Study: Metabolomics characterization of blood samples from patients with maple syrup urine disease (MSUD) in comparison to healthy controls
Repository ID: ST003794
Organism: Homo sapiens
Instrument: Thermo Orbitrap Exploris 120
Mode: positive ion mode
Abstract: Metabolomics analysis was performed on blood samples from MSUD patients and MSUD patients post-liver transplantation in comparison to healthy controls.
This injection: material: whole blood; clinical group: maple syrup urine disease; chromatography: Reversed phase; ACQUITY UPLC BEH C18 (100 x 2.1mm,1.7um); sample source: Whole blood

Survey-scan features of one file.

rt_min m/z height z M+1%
0.46 426.8221 9.6e6 1 6
0.46 510.7836 9.5e6 1 6
0.46 358.8347 9.0e6 1 4
0.46 442.7961 8.8e6 1 6
0.46 494.8097 7.1e6 1 7
0.46 526.7576 6.3e6 1 7
0.46 342.8607 5.9e6 1 5
0.46 410.8481 5.3e6 1 5
0.46 242.9254 4.1e6 - -
0.46 594.7451 3.0e6 - -
0.46 458.7700 2.9e6 - -
0.46 326.8867 2.3e6 - -
0.46 542.7315 2.2e6 - -
0.46 678.7064 1.6e6 1 21
0.47 112.8959 1.1e7 - -
0.47 114.8930 6.9e6 - -
0.47 432.7673 3.4e6 - -
0.47 416.7933 3.1e6 - -
0.47 500.7549 3.0e6 - -
0.47 516.7287 2.4e6 - -
0.47 434.7648 2.2e6 - -
0.47 502.7524 2.1e6 - -
0.47 484.7808 1.9e6 - -
0.47 418.7909 1.8e6 - -
0.47 518.7262 1.7e6 - -
0.48 112.8959 3.3e7 - -
0.48 264.8445 2.5e7 1 2
0.48 280.8184 9.0e6 - -
0.48 282.8160 5.6e6 - -
0.48 248.8706 4.1e6 - -
0.48 268.8398 1.9e6 - -
0.48 250.8679 1.7e6 - -
0.48 490.7259 1.7e6 - -
0.48 508.6972 1.5e6 - -
0.48 189.1597 1.1e7 1 10
0.48 422.7384 2.1e6 - -
0.48 424.7358 1.7e6 - -
0.48 492.7233 1.7e6 - -
0.48 406.7645 1.7e6 - -
0.48 194.0326 1.5e6 - -
0.48 112.8959 3.5e7 - -
0.48 114.8933 1.7e7 - -
0.48 254.8157 6.1e6 - -
0.48 256.8130 5.3e6 - -
0.48 270.7896 2.6e6 - -
0.48 272.7870 2.3e6 - -
0.48 212.8518 1.9e6 - -
0.48 236.0796 1.9e6 - -
0.48 116.8911 1.6e6 - -
0.49 296.0660 4.7e6 1 7
0.49 114.8933 1.5e7 - -
0.49 222.9882 2.7e6 - -
0.49 201.9337 2.4e6 - -
0.50 185.0323 5.2e6 1 5
0.50 90.0551 5.1e6 - -
0.50 156.0768 5.0e6 1 5
0.50 96.9220 3.6e6 - -
0.50 320.7167 2.9e6 - -
0.50 262.7581 2.0e6 - -
0.50 318.7194 2.0e6 - -
0.50 175.1189 2.0e6 - -
0.50 336.6906 1.9e6 - -
0.50 170.0924 1.8e6 - -
0.50 246.1812 1.8e6 1 10
0.50 322.7139 1.8e6 - -
0.50 304.7426 1.8e6 - -
0.50 260.7608 1.6e6 - -
0.50 174.8959 1.5e6 - -
0.50 452.6079 1.5e6 - -
0.50 104.1072 4.5e7 1 5
0.50 219.0265 3.9e7 1 7
0.50 186.8282 1.6e6 - -
0.51 203.0526 1.9e7 1 6
0.51 156.0422 1.6e6 - -
0.52 221.1859 1.7e6 - -
0.52 214.0588 1.6e6 1 7
0.52 147.0765 1.0e7 1 6
0.52 120.0657 4.4e6 1 5
0.52 279.1914 4.2e6 1 9
0.52 130.0500 3.3e6 1 5
0.52 126.0221 3.0e6 1 2
0.53 162.1124 9.2e7 1 0
0.53 118.0864 3.5e7 1 6
0.53 148.0605 1.1e7 1 5
0.53 163.1157 7.1e6 1 3
0.53 193.1546 6.1e6 1 8
0.53 176.1029 4.1e6 1 6
0.53 261.0370 2.7e6 1 8
0.53 258.1101 2.3e6 1 8
0.53 235.1652 2.3e6 1 10
0.53 325.1129 1.8e6 1 12
0.53 98.9844 5.2e6 - -
0.53 76.0757 2.7e6 1 2
0.53 87.0806 1.8e6 - -
0.53 114.0664 8.1e6 1 5
0.53 159.0765 1.8e6 1 9
0.54 118.0864 3.8e7 1 0
0.54 231.1452 3.0e6 1 9
0.54 227.1251 2.2e6 1 8
0.54 114.0664 9.6e6 1 4
0.54 198.0972 3.4e6 - -
0.55 132.0767 6.8e7 - -
0.55 129.0660 1.6e6 1 6
0.56 249.1557 1.1e7 1 10
0.56 116.0708 1.1e7 - -
0.57 263.1462 3.6e6 1 9
0.57 129.0660 1.5e6 - -
0.57 132.0768 1.4e8 1 4
0.57 133.0738 1.5e6 1 4
0.58 116.0708 4.9e7 1 6
0.58 146.1176 2.0e7 1 7
0.58 235.0925 6.2e6 - -
0.58 424.1675 3.4e6 1 17
0.59 116.0708 4.8e7 1 0
0.59 346.0094 6.2e6 1 10
0.59 331.0538 5.6e6 1 10
0.59 160.0604 2.4e6 - -
0.59 349.0176 1.5e6 1 11
0.60 203.1502 2.6e6 1 9
0.60 132.0768 8.9e7 - -
0.60 230.0958 2.0e6 1 18
0.61 179.1284 5.6e6 2 20
0.61 217.0819 1.5e6 - -
0.62 293.0977 3.6e8 1 11
0.62 144.1019 2.3e7 1 0
0.62 230.0958 3.3e6 1 11
0.62 160.0604 2.5e6 1 9
0.62 355.0114 2.4e6 1 11
0.62 294.0960 2.3e6 - -
0.62 145.1053 1.7e6 1 7
0.63 357.2497 6.3e6 - -
0.63 160.0604 2.0e6 - -
0.63 249.1081 1.9e6 1 10
0.63 87.0806 1.8e6 - -
0.64 98.9844 1.8e6 - -
0.64 293.0878 1.8e6 - -
0.65 431.0728 1.8e6 1 11
0.66 235.0925 8.4e6 - -
0.66 202.0777 2.0e6 - -
0.66 160.0604 1.6e6 - -
0.66 473.1198 3.6e6 1 16
0.69 293.0892 1.5e6 - -
0.69 428.0367 1.8e7 1 11
0.70 185.1284 2.4e6 - -
0.71 560.0792 2.2e6 1 17
0.73 87.0806 2.3e6 - -
0.75 315.0799 2.0e7 - -
0.75 403.2327 1.9e6 - -
0.76 369.2496 2.5e6 1 19
0.76 98.9844 1.5e6 - -
0.77 72.0807 3.4e6 - -
0.77 118.0864 4.1e7 - -
0.77 160.1332 3.3e6 1 7
0.77 316.0832 2.1e6 - -
0.78 206.1519 2.9e6 - -
0.80 118.0864 1.5e8 1 6
0.80 72.0808 3.4e7 1 2
0.81 72.0808 3.5e7 1 2
0.81 206.1519 8.8e6 2 23
0.81 348.0704 8.1e7 1 11
0.81 696.1179 6.7e6 1 20
0.81 466.1335 5.9e6 1 15
0.81 744.0832 1.8e6 1 21
0.81 189.1233 1.7e6 1 9
0.82 372.5449 4.5e6 1 5
0.82 130.0864 4.3e6 1 7
0.82 349.0542 1.0e8 1 11
0.82 169.0356 2.6e7 1 6
0.82 697.1018 1.8e7 1 22
0.82 203.1390 1.8e7 1 10
0.82 137.0458 1.1e7 - -
0.82 242.6419 4.3e6 2 27
0.82 517.0828 3.8e6 1 17
0.82 157.0971 2.5e6 1 8
0.83 118.0864 4.1e7 1 7
0.84 338.1016 9.1e6 1 12
0.84 204.1229 1.1e8 1 11
0.87 123.0554 5.3e7 1 7
0.87 102.1279 1.8e7 1 6
0.87 656.1386 1.1e7 1 24
0.87 133.0319 2.2e6 1 8
0.87 485.0930 1.5e6 - -
0.88 137.0458 9.7e7 1 5
0.88 309.0892 2.3e6 - -
0.88 308.0909 2.8e8 1 11
0.88 150.0583 2.0e7 1 5
0.88 615.1751 7.2e6 1 21
0.88 273.0843 3.7e6 1 10
0.88 179.0485 2.4e6 1 6
0.88 286.0968 2.0e6 1 9
0.89 247.1288 1.7e6 1 11
0.90 229.1547 1.9e7 1 13
0.91 90.5260 1.9e6 - -
0.92 99.5124 1.5e6 - -
0.93 130.0500 6.4e6 1 9
0.93 241.1547 1.2e7 1 12
0.93 290.1348 2.8e6 1 12
0.93 274.0921 1.6e6 1 14
0.94 130.0500 1.1e7 1 6
0.94 262.1285 2.4e7 1 12
